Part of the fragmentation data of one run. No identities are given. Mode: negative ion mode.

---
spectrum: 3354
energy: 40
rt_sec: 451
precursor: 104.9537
mz: [55.069, 67.548, 76.860, 92.085]
i: [901, 910, 766, 999]

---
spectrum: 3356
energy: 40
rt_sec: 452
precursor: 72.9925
mz: [50.710, 51.511, 60.521, 72.993]
i: [33, 35, 32, 999]

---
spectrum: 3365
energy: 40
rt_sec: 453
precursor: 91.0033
mz: [65.014]
i: [999]

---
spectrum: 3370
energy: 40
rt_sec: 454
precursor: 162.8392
mz: [57.912, 118.993, 121.052, 162.839]
i: [12, 147, 13, 999]

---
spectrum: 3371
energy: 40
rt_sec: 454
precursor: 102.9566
mz: [58.958, 59.013, 74.961, 75.008, 89.954, 92.083]
i: [32, 999, 67, 48, 36, 59]

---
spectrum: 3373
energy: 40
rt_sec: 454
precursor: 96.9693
mz: [78.959, 96.969]
i: [999, 164]

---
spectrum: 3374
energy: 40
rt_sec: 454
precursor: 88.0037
mz: [60.992, 88.004]
i: [999, 302]

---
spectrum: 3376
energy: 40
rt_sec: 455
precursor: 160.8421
mz: [59.013, 71.060, 73.029, 83.013, 92.082, 103.989, 104.986, 118.862, 132.982, 160.842]
i: [18, 11, 27, 14, 24, 13, 19, 13, 23, 999]

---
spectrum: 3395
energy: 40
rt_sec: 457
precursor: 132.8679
mz: [59.013, 60.013, 61.010, 71.013, 87.008, 89.024, 92.084, 96.969, 115.004, 132.868]
i: [16, 50, 409, 377, 116, 147, 15, 14, 19, 999]

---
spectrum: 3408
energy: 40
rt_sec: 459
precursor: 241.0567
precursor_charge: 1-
mz: [65.054, 72.993, 79.957, 92.084, 118.007, 130.088, 158.061, 159.065, 160.066, 172.942]
i: [43, 40, 45, 96, 36, 999, 405, 244, 57, 45]

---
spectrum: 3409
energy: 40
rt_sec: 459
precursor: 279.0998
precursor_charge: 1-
mz: [79.957, 92.083, 116.051, 169.015, 203.083]
i: [241, 211, 373, 178, 999]

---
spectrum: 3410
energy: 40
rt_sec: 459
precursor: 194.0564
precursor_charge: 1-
mz: [59.542, 61.556, 75.085, 103.247]
i: [946, 999, 879, 993]

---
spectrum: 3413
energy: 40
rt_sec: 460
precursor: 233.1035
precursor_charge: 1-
mz: [80.950, 92.086, 106.944, 108.937, 116.051, 136.932, 163.847, 164.927, 203.084, 215.080]
i: [144, 242, 223, 161, 235, 999, 162, 302, 190, 165]

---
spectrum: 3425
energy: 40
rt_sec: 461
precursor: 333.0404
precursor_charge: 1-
mz: [62.997, 66.960, 92.086, 94.065, 130.067, 213.035, 287.035]
i: [252, 281, 287, 273, 999, 522, 560]

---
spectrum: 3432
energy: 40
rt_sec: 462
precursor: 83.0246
mz: [68.001, 83.025]
i: [8, 999]

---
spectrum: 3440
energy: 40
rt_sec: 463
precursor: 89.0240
mz: [60.992, 89.024]
i: [999, 157]

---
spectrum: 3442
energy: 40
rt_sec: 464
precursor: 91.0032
mz: [52.305, 55.649, 56.618, 58.369, 61.755, 62.598, 67.056, 75.154, 85.057]
i: [999, 812, 803, 784, 877, 860, 857, 872, 866]

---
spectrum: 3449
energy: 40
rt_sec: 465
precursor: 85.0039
mz: [57.993, 59.038, 74.068, 85.004]
i: [54, 8, 9, 999]

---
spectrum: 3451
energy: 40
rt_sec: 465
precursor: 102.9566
mz: [53.939, 59.013, 74.961, 97.875]
i: [42, 999, 93, 38]

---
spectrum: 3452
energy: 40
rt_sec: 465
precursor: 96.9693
mz: [78.959, 96.969]
i: [999, 173]

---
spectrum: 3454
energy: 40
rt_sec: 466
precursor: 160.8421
mz: [73.029, 77.020, 92.083, 104.986, 113.060, 132.982, 160.842]
i: [45, 25, 42, 32, 26, 32, 999]

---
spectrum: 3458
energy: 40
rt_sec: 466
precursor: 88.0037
mz: [60.993, 63.527, 75.196, 88.004]
i: [999, 49, 54, 414]

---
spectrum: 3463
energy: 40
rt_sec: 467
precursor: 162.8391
mz: [74.094, 92.085, 118.992, 121.052, 162.839]
i: [26, 33, 195, 46, 999]

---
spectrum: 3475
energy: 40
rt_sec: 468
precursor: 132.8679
mz: [61.010, 71.013, 78.959, 85.065, 86.069, 96.969, 132.868]
i: [15, 20, 24, 13, 90, 50, 999]

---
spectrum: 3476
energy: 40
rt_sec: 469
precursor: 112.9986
mz: [68.995]
i: [999]

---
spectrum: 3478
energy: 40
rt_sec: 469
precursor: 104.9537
mz: [58.197, 64.923, 76.958, 98.283]
i: [709, 726, 819, 999]

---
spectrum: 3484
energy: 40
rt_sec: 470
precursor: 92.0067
mz: [65.014]
i: [999]

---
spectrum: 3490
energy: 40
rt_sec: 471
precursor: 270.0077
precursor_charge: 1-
mz: [89.931, 92.084, 146.062, 151.097]
i: [452, 603, 999, 490]

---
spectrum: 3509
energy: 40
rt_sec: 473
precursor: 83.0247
mz: [68.001, 83.025]
i: [17, 999]

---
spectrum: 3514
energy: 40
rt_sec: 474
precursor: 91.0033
mz: [51.544, 60.667, 63.210, 65.014, 72.678, 72.993, 88.153]
i: [937, 827, 867, 999, 843, 890, 842]

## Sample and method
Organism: Canis lupus familiaris
Acquired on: Thermo Q Exactive Orbitrap
Study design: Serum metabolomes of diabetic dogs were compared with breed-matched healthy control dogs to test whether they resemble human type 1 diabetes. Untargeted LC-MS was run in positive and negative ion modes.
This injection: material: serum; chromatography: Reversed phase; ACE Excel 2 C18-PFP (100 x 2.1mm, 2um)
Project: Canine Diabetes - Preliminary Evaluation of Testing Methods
